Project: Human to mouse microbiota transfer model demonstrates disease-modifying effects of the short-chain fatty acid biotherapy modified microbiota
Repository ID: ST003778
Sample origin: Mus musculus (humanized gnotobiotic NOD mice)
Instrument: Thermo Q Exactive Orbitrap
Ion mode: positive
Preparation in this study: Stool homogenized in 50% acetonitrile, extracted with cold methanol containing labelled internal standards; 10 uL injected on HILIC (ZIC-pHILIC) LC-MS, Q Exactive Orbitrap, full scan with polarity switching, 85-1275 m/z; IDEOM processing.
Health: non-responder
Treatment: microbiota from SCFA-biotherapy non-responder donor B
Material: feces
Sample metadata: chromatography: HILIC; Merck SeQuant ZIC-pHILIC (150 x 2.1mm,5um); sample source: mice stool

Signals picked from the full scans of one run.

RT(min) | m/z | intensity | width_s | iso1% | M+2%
8.88 | 423.174 | 1.0e6 | 17 | - | -
8.89 | 987.485 | 2.3e6 | 24 | 79 | -
8.89 | 361.163 | 1.5e6 | 18 | - | -
8.89 | 185.081 | 1.3e6 | 59 | - | -
8.89 | 444.211 | 1.3e6 | 25 | - | -
8.89 | 360.129 | 1.2e6 | 32 | - | -
8.89 | 156.077 | 1.0e6 | 35 | - | -
8.92 | 224.129 | 2.8e6 | 17 | - | -
8.92 | 238.094 | 2.1e6 | 15 | - | -
8.92 | 262.094 | 1.2e6 | 15 | - | -
8.94 | 167.046 | 4.9e6 | 17 | - | -
8.94 | 128.071 | 2.6e6 | 76 | - | -
8.94 | 307.103 | 2.0e6 | 36 | - | -
8.94 | 255.107 | 1.7e6 | 24 | - | -
8.94 | 149.081 | 1.3e6 | 11 | - | -
8.95 | 306.143 | 4.0e6 | 15 | - | -
8.95 | 330.118 | 2.4e6 | 22 | - | -
8.95 | 343.151 | 1.7e6 | 22 | - | -
8.95 | 136.076 | 1.3e6 | 14 | - | -
8.95 | 358.163 | 1.0e6 | 5 | - | -
8.97 | 266.125 | 4.8e6 | 25 | - | -
8.97 | 289.165 | 1.1e6 | 20 | - | -
8.98 | 260.092 | 2.5e6 | 19 | - | -
8.98 | 180.077 | 1.1e6 | 7 | - | -
9.00 | 299.124 | 5.4e6 | 25 | - | -
9.02 | 216.124 | 2.6e6 | 69 | - | -
9.02 | 203.103 | 2.1e6 | 44 | - | -
9.02 | 166.108 | 1.4e6 | 17 | - | -
9.03 | 234.077 | 2.9e6 | 39 | - | -
9.03 | 281.125 | 1.7e6 | 15 | - | -
9.03 | 333.143 | 1.4e6 | 105 | - | -
9.03 | 279.095 | 1.1e6 | 40 | - | -
9.05 | 384.178 | 4.6e6 | 25 | - | -
9.05 | 308.114 | 1.9e6 | 24 | - | -
9.05 | 357.182 | 1.5e6 | 20 | - | -
9.05 | 231.052 | 1.3e6 | 16 | - | -
9.05 | 191.082 | 1.0e6 | 16 | - | -
9.06 | 432.198 | 2.6e6 | 60 | - | -
9.06 | 270.117 | 2.1e6 | 15 | - | -
9.06 | 99.055 | 1.5e6 | 14 | - | -
9.06 | 399.178 | 1.3e6 | 63 | - | -
9.08 | 234.134 | 4.0e6 | 62 | - | -
9.08 | 230.150 | 3.5e6 | 16 | - | -
9.08 | 231.114 | 2.8e6 | 21 | - | -
9.08 | 247.091 | 1.1e6 | 16 | - | -
9.08 | 361.139 | 1.1e6 | 59 | - | -
9.09 | 385.177 | 1.2e6 | 15 | - | -
9.11 | 210.088 | 5.4e6 | 22 | - | -
9.11 | 308.197 | 5.0e6 | 21 | - | -
9.11 | 327.154 | 2.4e6 | 49 | - | -
9.11 | 253.155 | 1.5e6 | 17 | - | -
9.12 | 114.055 | 1.8e6 | 15 | - | -
9.12 | 255.097 | 1.6e6 | 16 | - | -
9.12 | 259.149 | 1.2e6 | 18 | - | -
9.12 | 240.135 | 1.2e6 | 31 | - | -
9.12 | 180.076 | 1.2e6 | 7 | - | -
9.14 | 662.337 | 1.0e6 | 8 | - | -
9.15 | 296.162 | 1.7e6 | 34 | - | -
9.15 | 380.155 | 1.3e6 | 52 | - | -
9.15 | 226.129 | 1.2e6 | 20 | - | -
9.15 | 271.100 | 1.1e6 | 24 | - | -
9.17 | 312.144 | 3.5e6 | 26 | - | -
9.17 | 239.140 | 3.0e6 | 19 | - | -
9.17 | 159.077 | 1.9e6 | 12 | - | -
9.17 | 186.124 | 1.7e6 | 23 | - | -
9.18 | 349.140 | 3.1e6 | 28 | - | -
9.18 | 835.893 | 1.8e6 | 25 | - | -
9.18 | 324.108 | 1.5e6 | 75 | - | -
9.18 | 336.192 | 1.1e6 | 28 | - | -
9.18 | 263.103 | 1.1e6 | 35 | - | -
9.20 | 274.129 | 4.9e6 | 49 | - | -
9.20 | 231.087 | 2.7e6 | 42 | - | -
9.20 | 332.160 | 2.0e6 | 17 | - | -
9.20 | 396.129 | 1.7e6 | 36 | - | -
9.20 | 194.140 | 1.6e6 | 25 | - | -
9.20 | 361.167 | 1.4e6 | 5 | - | -
9.20 | 404.154 | 1.3e6 | 38 | - | -
9.20 | 367.150 | 1.2e6 | 24 | - | -
9.20 | 293.186 | 1.1e6 | 15 | - | -
9.21 | 291.156 | 1.7e6 | 27 | - | -
9.21 | 345.087 | 1.4e6 | 26 | - | -
9.21 | 327.127 | 1.2e6 | 35 | - | -
9.23 | 379.171 | 5.3e6 | 47 | 25 | -
9.23 | 322.144 | 4.6e6 | 15 | 15 | -
9.23 | 836.394 | 1.6e6 | 25 | - | -
9.23 | 189.096 | 1.5e6 | 44 | - | -
9.23 | 146.060 | 1.4e6 | 16 | - | -
9.23 | 164.092 | 1.2e6 | 15 | - | -
9.23 | 111.056 | 1.1e6 | 75 | - | -
9.24 | 209.104 | 4.8e6 | 16 | - | -
9.24 | 316.138 | 2.7e6 | 66 | - | -
9.24 | 176.129 | 2.2e6 | 33 | - | -
9.24 | 556.167 | 2.1e6 | 13 | - | -
9.24 | 374.237 | 1.8e6 | 43 | - | -
9.24 | 300.107 | 1.2e6 | 66 | - | -
9.24 | 233.059 | 1.1e6 | 13 | - | -
9.26 | 269.150 | 2.1e6 | 23 | - | -
9.26 | 218.139 | 1.9e6 | 15 | - | -
9.26 | 293.112 | 1.8e6 | 20 | - | -
9.26 | 216.070 | 1.7e6 | 14 | - | -
9.26 | 383.146 | 1.1e6 | 20 | - | -
9.27 | 197.093 | 5.0e6 | 39 | - | -
9.27 | 218.093 | 1.7e6 | 20 | - | -
9.27 | 338.172 | 1.6e6 | 15 | - | -
9.27 | 329.085 | 1.6e6 | 45 | - | -
9.27 | 118.086 | 1.1e6 | 22 | - | -
9.29 | 254.139 | 4.6e6 | 22 | - | -
9.29 | 257.150 | 1.9e6 | 18 | - | -
9.30 | 286.108 | 3.0e6 | 17 | - | -
9.30 | 262.081 | 1.2e6 | 21 | - | -
9.30 | 406.208 | 1.1e6 | 15 | - | -
9.32 | 306.119 | 4.2e6 | 68 | - | -
9.32 | 246.098 | 4.2e6 | 68 | - | -
9.32 | 179.082 | 1.9e6 | 30 | - | -
9.32 | 220.108 | 1.4e6 | 32 | - | -
9.32 | 334.129 | 1.3e6 | 24 | - | -
9.32 | 304.103 | 1.2e6 | 59 | - | -
9.32 | 369.141 | 1.1e6 | 25 | - | -
9.33 | 409.173 | 4.2e6 | 18 | - | -
9.33 | 140.071 | 3.8e6 | 19 | - | -
9.33 | 282.120 | 3.8e6 | 33 | - | -
9.33 | 241.071 | 2.4e6 | 23 | - | -
9.33 | 424.183 | 2.2e6 | 34 | - | -
9.33 | 243.107 | 2.1e6 | 14 | - | -
9.33 | 110.060 | 1.7e6 | 22 | - | -
9.33 | 209.068 | 1.7e6 | 9 | - | -
9.33 | 354.118 | 1.4e6 | 42 | - | -
9.33 | 208.119 | 1.1e6 | 13 | - | -
9.33 | 232.061 | 1.0e6 | 11 | - | -
9.35 | 154.087 | 3.2e6 | 15 | - | -
9.35 | 275.076 | 1.7e6 | 15 | - | -
9.35 | 303.135 | 1.6e6 | 24 | - | -
9.36 | 284.126 | 3.6e6 | 44 | - | -
9.36 | 354.202 | 2.6e6 | 18 | - | -
9.36 | 359.266 | 1.9e6 | 43 | - | -
9.36 | 227.128 | 1.8e6 | 22 | - | -
9.36 | 276.159 | 1.7e6 | 19 | - | -
9.36 | 329.183 | 1.7e6 | 24 | - | -
9.36 | 415.172 | 1.6e6 | 29 | - | -
9.36 | 209.118 | 1.1e6 | 19 | - | -
9.38 | 332.134 | 3.0e6 | 51 | - | -
9.38 | 241.102 | 2.7e6 | 19 | - | -
9.38 | 455.117 | 2.5e6 | 22 | - | -
9.38 | 387.272 | 2.2e6 | 29 | - | -
9.38 | 665.825 | 2.1e6 | 14 | 75 | -
9.38 | 175.108 | 1.6e6 | 30 | - | -
9.38 | 218.082 | 1.4e6 | 19 | - | -
9.38 | 360.129 | 1.2e6 | 40 | - | -
9.38 | 247.116 | 1.1e6 | 11 | - | -
9.38 | 427.172 | 1.1e6 | 15 | - | -
9.39 | 262.166 | 3.3e6 | 16 | - | -
9.39 | 111.044 | 3.0e6 | 49 | - | -
9.39 | 617.191 | 2.1e6 | 45 | - | -
9.39 | 172.109 | 1.9e6 | 17 | - | -
9.39 | 310.114 | 1.4e6 | 34 | - | -
9.39 | 254.114 | 1.3e6 | 13 | - | -
9.39 | 183.085 | 1.2e6 | 21 | - | -
9.39 | 161.092 | 1.0e6 | 25 | - | -
9.41 | 278.089 | 5.0e6 | 21 | - | -
9.41 | 269.098 | 2.0e6 | 10 | - | -
9.41 | 174.022 | 1.9e6 | 18 | - | -
9.41 | 267.121 | 1.5e6 | 16 | - | -
9.41 | 153.055 | 1.0e6 | 33 | - | -
9.42 | 255.146 | 2.4e6 | 25 | - | -
9.42 | 347.158 | 2.1e6 | 37 | - | -
9.42 | 188.038 | 1.3e6 | 18 | - | -
9.42 | 126.066 | 1.1e6 | 35 | - | -
9.44 | 313.090 | 2.0e6 | 27 | - | -
9.45 | 208.097 | 3.6e6 | 23 | - | -
9.45 | 295.128 | 3.2e6 | 50 | - | -
9.45 | 334.093 | 2.4e6 | 15 | - | -
9.45 | 386.144 | 1.6e6 | 82 | - | -
9.45 | 158.118 | 1.3e6 | 35 | - | -
9.47 | 224.104 | 3.2e6 | 15 | - | -
9.47 | 291.108 | 3.0e6 | 22 | - | -
9.47 | 254.124 | 2.3e6 | 56 | - | -
9.47 | 186.113 | 1.5e6 | 21 | - | -
9.47 | 295.104 | 1.4e6 | 28 | - | -
9.47 | 215.125 | 1.0e6 | 6 | - | -
9.49 | 288.124 | 2.4e6 | 24 | - | -
9.49 | 245.150 | 2.2e6 | 12 | - | -
9.49 | 231.134 | 1.3e6 | 34 | - | -
9.49 | 285.083 | 1.2e6 | 13 | - | -
9.50 | 294.120 | 4.4e6 | 19 | - | -
9.50 | 225.124 | 2.7e6 | 15 | - | -
9.50 | 396.191 | 1.5e6 | 15 | - | -
9.50 | 330.155 | 1.4e6 | 16 | - | -
9.50 | 196.084 | 1.3e6 | 16 | - | -
9.52 | 152.071 | 4.1e6 | 24 | - | -
9.52 | 162.077 | 3.0e6 | 36 | - | -
9.52 | 244.082 | 1.7e6 | 38 | - | -
9.52 | 169.050 | 1.5e6 | 16 | - | -
9.53 | 250.129 | 2.6e6 | 24 | - | -
9.53 | 247.082 | 2.2e6 | 28 | - | -
9.53 | 233.113 | 1.6e6 | 14 | - | -
9.53 | 326.158 | 1.4e6 | 22 | - | -
9.53 | 145.050 | 1.3e6 | 19 | - | -
9.53 | 315.127 | 1.2e6 | 13 | - | -
9.55 | 213.124 | 5.4e6 | 17 | - | -
9.55 | 112.040 | 4.0e6 | 11 | - | -
9.55 | 394.162 | 2.2e6 | 17 | - | -
9.55 | 345.166 | 1.9e6 | 35 | - | -
9.55 | 364.160 | 1.2e6 | 27 | - | -
9.56 | 387.176 | 3.6e6 | 50 | - | -
9.56 | 205.119 | 3.3e6 | 28 | - | -
9.56 | 229.155 | 2.8e6 | 16 | - | -
9.56 | 201.088 | 2.5e6 | 18 | - | -
9.56 | 162.113 | 1.2e6 | 13 | - | -
9.56 | 320.197 | 1.1e6 | 15 | - | -
9.56 | 277.140 | 1.1e6 | 16 | - | -
9.56 | 167.070 | 1.1e6 | 12 | - | -
9.58 | 292.140 | 4.3e6 | 102 | - | -
9.58 | 264.110 | 2.5e6 | 29 | - | -
9.58 | 233.066 | 2.0e6 | 14 | - | -
9.58 | 243.097 | 1.0e6 | 27 | - | -
9.59 | 228.086 | 4.9e6 | 52 | - | -
9.59 | 400.160 | 2.3e6 | 43 | - | -
9.59 | 264.145 | 2.2e6 | 34 | - | -
9.59 | 352.160 | 1.4e6 | 26 | - | -
9.59 | 361.168 | 1.3e6 | 24 | - | -
9.59 | 166.050 | 1.3e6 | 17 | - | -
9.59 | 364.138 | 1.2e6 | 19 | - | -
9.59 | 160.097 | 1.1e6 | 11 | - | -
9.61 | 310.151 | 2.3e6 | 23 | - | -
9.61 | 352.139 | 1.6e6 | 15 | - | -
9.61 | 432.150 | 1.3e6 | 36 | - | -
9.61 | 415.180 | 1.1e6 | 13 | - | -
9.61 | 374.206 | 1.1e6 | 34 | - | -
9.62 | 309.145 | 3.8e6 | 20 | - | -
9.62 | 436.184 | 3.0e6 | 15 | - | -
9.62 | 390.188 | 2.1e6 | 16 | - | -
9.62 | 212.104 | 2.1e6 | 15 | - | -
9.62 | 362.144 | 1.3e6 | 97 | - | -
9.62 | 172.061 | 1.3e6 | 29 | - | -
9.62 | 418.171 | 1.0e6 | 16 | - | -
9.64 | 294.181 | 2.6e6 | 17 | - | -
9.64 | 481.303 | 1.3e6 | 16 | - | -
9.64 | 391.187 | 1.2e6 | 35 | - | -
9.64 | 241.082 | 1.1e6 | 31 | - | -
9.65 | 327.154 | 2.3e6 | 23 | - | -
9.65 | 141.066 | 2.1e6 | 34 | - | -
9.65 | 100.039 | 1.3e6 | 15 | - | -
9.65 | 337.161 | 1.3e6 | 29 | - | -
9.65 | 251.140 | 1.1e6 | 18 | - | -
9.68 | 246.145 | 4.4e6 | 36 | - | -
9.68 | 250.108 | 2.4e6 | 14 | - | -
9.68 | 351.155 | 1.9e6 | 26 | - | -
9.68 | 177.066 | 1.5e6 | 16 | - | -
9.70 | 238.083 | 2.4e6 | 17 | - | -
9.70 | 362.181 | 1.6e6 | 22 | - | -
9.70 | 371.145 | 1.4e6 | 58 | - | -
9.70 | 286.092 | 1.4e6 | 42 | - | -
9.70 | 344.183 | 1.3e6 | 24 | - | -
9.70 | 164.092 | 1.3e6 | 28 | - | -
9.71 | 228.123 | 2.1e6 | 23 | - | -
9.71 | 238.071 | 1.5e6 | 24 | - | -
9.73 | 239.114 | 4.8e6 | 17 | - | -
9.73 | 247.109 | 4.4e6 | 16 | - | -
9.73 | 249.086 | 1.2e6 | 48 | - | -
9.73 | 322.150 | 1.0e6 | 18 | - | -
9.74 | 258.133 | 4.4e6 | 27 | - | -
9.74 | 191.111 | 1.7e6 | 33 | - | -
9.74 | 404.154 | 1.3e6 | 59 | - | -
9.76 | 330.214 | 1.9e6 | 18 | - | -
9.76 | 317.135 | 1.2e6 | 31 | - | -
9.76 | 323.161 | 1.1e6 | 39 | - | -
9.77 | 266.114 | 3.0e6 | 20 | - | -
9.77 | 138.055 | 2.8e6 | 15 | - | -
9.77 | 217.072 | 2.1e6 | 25 | - | -
9.77 | 235.108 | 1.3e6 | 35 | - | -
9.77 | 535.274 | 1.2e6 | 14 | - | -
9.77 | 421.161 | 1.0e6 | 17 | - | -
9.79 | 248.150 | 3.8e6 | 25 | - | -
9.79 | 253.119 | 2.9e6 | 38 | - | -
9.79 | 210.113 | 2.1e6 | 18 | - | -
9.79 | 377.135 | 1.5e6 | 24 | - | -
9.79 | 231.098 | 1.1e6 | 19 | - | -
9.80 | 416.155 | 2.5e6 | 40 | - | -
9.80 | 319.150 | 1.8e6 | 56 | - | -
9.80 | 341.134 | 1.3e6 | 65 | - | -
9.80 | 178.054 | 1.1e6 | 5 | - | -
9.82 | 414.139 | 2.9e6 | 29 | - | -
9.82 | 171.113 | 2.4e6 | 213 | - | -
9.82 | 222.079 | 2.0e6 | 24 | - | -
9.82 | 338.144 | 1.5e6 | 65 | - | -
9.82 | 168.077 | 1.5e6 | 15 | - | -
9.82 | 315.105 | 1.2e6 | 73 | - | -
9.83 | 154.098 | 3.3e6 | 15 | - | -
9.83 | 383.181 | 1.6e6 | 16 | - | -
9.83 | 166.107 | 1.5e6 | 12 | - | -
9.83 | 261.070 | 1.5e6 | 15 | - | -
9.83 | 421.307 | 1.2e6 | 23 | - | -
9.83 | 357.165 | 1.1e6 | 65 | - | -
9.83 | 318.119 | 1.1e6 | 31 | - | -
9.85 | 392.182 | 3.1e6 | 16 | - | -
9.85 | 586.177 | 2.6e6 | 37 | - | -
9.85 | 202.072 | 1.8e6 | 25 | - | -
9.85 | 358.113 | 1.7e6 | 20 | - | -
9.85 | 148.061 | 1.6e6 | 20 | - | -
9.85 | 113.035 | 1.4e6 | 15 | - | -
9.85 | 432.150 | 1.3e6 | 24 | - | -
9.85 | 353.155 | 1.2e6 | 17 | - | -
9.85 | 701.494 | 1.1e6 | 76 | - | -
9.85 | 329.171 | 1.0e6 | 12 | - | -
9.85 | 209.093 | 1.0e6 | 19 | - | -
9.86 | 267.098 | 2.3e6 | 14 | - | -
9.86 | 430.169 | 1.7e6 | 5 | - | -
9.86 | 799.377 | 1.6e6 | 17 | - | -
9.86 | 329.135 | 1.5e6 | 32 | - | -
9.86 | 309.107 | 1.3e6 | 36 | - | -
9.86 | 258.169 | 1.2e6 | 17 | - | -
9.86 | 388.160 | 1.1e6 | 22 | - | -
9.86 | 315.127 | 1.0e6 | 16 | - | -
9.88 | 336.129 | 3.0e6 | 25 | - | -
9.88 | 187.091 | 2.3e6 | 16 | - | -
9.88 | 118.065 | 2.0e6 | 14 | - | -
9.88 | 444.186 | 1.9e6 | 16 | - | -
9.88 | 305.171 | 1.9e6 | 24 | - | -
9.88 | 166.067 | 1.3e6 | 17 | - | -
9.88 | 245.077 | 1.3e6 | 16 | - | -
9.88 | 137.027 | 1.1e6 | 33 | - | -
9.88 | 410.158 | 1.1e6 | 17 | - | -
9.89 | 154.087 | 2.6e6 | 15 | - | -
9.89 | 378.118 | 2.1e6 | 40 | - | -
9.89 | 214.119 | 2.0e6 | 42 | - | -
9.89 | 141.114 | 1.5e6 | 85 | - | -
9.89 | 166.109 | 1.4e6 | 12 | - | -
9.89 | 332.170 | 1.2e6 | 25 | - | -
9.89 | 321.143 | 1.1e6 | 7 | - | -
9.91 | 320.134 | 3.2e6 | 26 | - | -
9.91 | 167.038 | 3.1e6 | 31 | - | -
9.91 | 237.160 | 1.9e6 | 26 | - | -
9.91 | 149.060 | 1.9e6 | 14 | - | -
9.91 | 164.075 | 1.5e6 | 15 | - | -
9.91 | 341.263 | 1.2e6 | 122 | - | -
9.92 | 103.054 | 2.1e6 | 15 | - | -
9.92 | 243.107 | 2.0e6 | 15 | - | -
9.92 | 311.161 | 2.0e6 | 46 | - | -
9.92 | 131.049 | 1.7e6 | 16 | - | -
9.92 | 439.173 | 1.2e6 | 22 | - | -
9.94 | 280.105 | 1.8e6 | 21 | - | -
9.94 | 408.198 | 1.4e6 | 25 | - | -
9.94 | 240.109 | 1.3e6 | 32 | - | -
9.94 | 515.331 | 1.1e6 | 8 | - | -
9.94 | 328.101 | 1.1e6 | 21 | - | -
9.94 | 359.182 | 1.0e6 | 20 | - | -
9.95 | 129.105 | 4.1e6 | 13 | - | -
9.95 | 309.181 | 2.9e6 | 24 | - | -
9.95 | 167.083 | 2.8e6 | 13 | - | -
9.95 | 440.172 | 1.3e6 | 35 | - | -
9.97 | 126.066 | 3.7e6 | 14 | - | -
9.97 | 208.083 | 1.7e6 | 15 | - | -
9.98 | 206.066 | 4.4e6 | 14 | - | -
9.98 | 468.259 | 1.6e6 | 17 | - | -
9.98 | 542.343 | 1.6e6 | 47 | - | -
10.01 | 370.170 | 3.5e6 | 14 | - | -
10.01 | 426.224 | 2.9e6 | 24 | 32 | -
10.01 | 148.112 | 2.8e6 | 15 | - | -
10.01 | 270.110 | 2.3e6 | 21 | - | -
10.01 | 241.071 | 1.1e6 | 22 | - | -
10.01 | 218.122 | 1.0e6 | 20 | - | -
10.03 | 450.161 | 5.0e6 | 17 | 19 | -
10.03 | 219.114 | 2.2e6 | 11 | - | -
10.03 | 415.174 | 1.6e6 | 17 | - | -
10.03 | 234.153 | 1.4e6 | 14 | - | -
10.03 | 252.976 | 1.3e6 | 15 | - | -
10.03 | 394.170 | 1.2e6 | 24 | - | -
10.03 | 306.135 | 1.1e6 | 13 | - | -
10.03 | 257.125 | 1.1e6 | 16 | - | -
10.04 | 190.098 | 2.0e6 | 14 | - | -
10.04 | 300.157 | 1.8e6 | 12 | - | -
10.04 | 367.164 | 1.6e6 | 15 | - | -
10.04 | 458.215 | 1.6e6 | 13 | - | -
10.04 | 183.077 | 1.4e6 | 40 | - | -
10.04 | 401.202 | 1.4e6 | 21 | - | -
10.06 | 455.117 | 1.4e6 | 23 | - | -
10.06 | 257.151 | 1.3e6 | 36 | - | -
10.06 | 199.108 | 1.3e6 | 34 | - | -
10.08 | 272.125 | 2.6e6 | 34 | - | -
10.08 | 268.139 | 2.1e6 | 15 | - | -
10.08 | 129.055 | 1.3e6 | 13 | - | -
10.09 | 204.055 | 2.9e6 | 12 | - | -
10.09 | 381.166 | 2.1e6 | 10 | - | -
10.09 | 172.109 | 1.2e6 | 12 | - | -
10.11 | 204.050 | 3.1e6 | 8 | - | -
10.11 | 266.124 | 2.1e6 | 34 | - | -
10.11 | 330.154 | 1.6e6 | 34 | - | -
10.11 | 230.994 | 1.5e6 | 18 | - | -
10.11 | 342.157 | 1.1e6 | 7 | - | -
10.11 | 235.108 | 1.0e6 | 17 | - | -
10.12 | 304.166 | 3.3e6 | 15 | - | -
10.12 | 485.252 | 2.6e6 | 17 | - | -
10.12 | 195.088 | 2.6e6 | 17 | - | -
10.12 | 224.114 | 2.5e6 | 20 | - | -
10.12 | 204.113 | 2.3e6 | 8 | - | -
10.12 | 338.124 | 2.0e6 | 38 | - | -
10.12 | 205.071 | 1.5e6 | 41 | - | -
10.12 | 329.147 | 1.3e6 | 25 | - | -
10.14 | 260.150 | 4.8e6 | 25 | - | -
10.14 | 204.124 | 4.3e6 | 12 | - | -
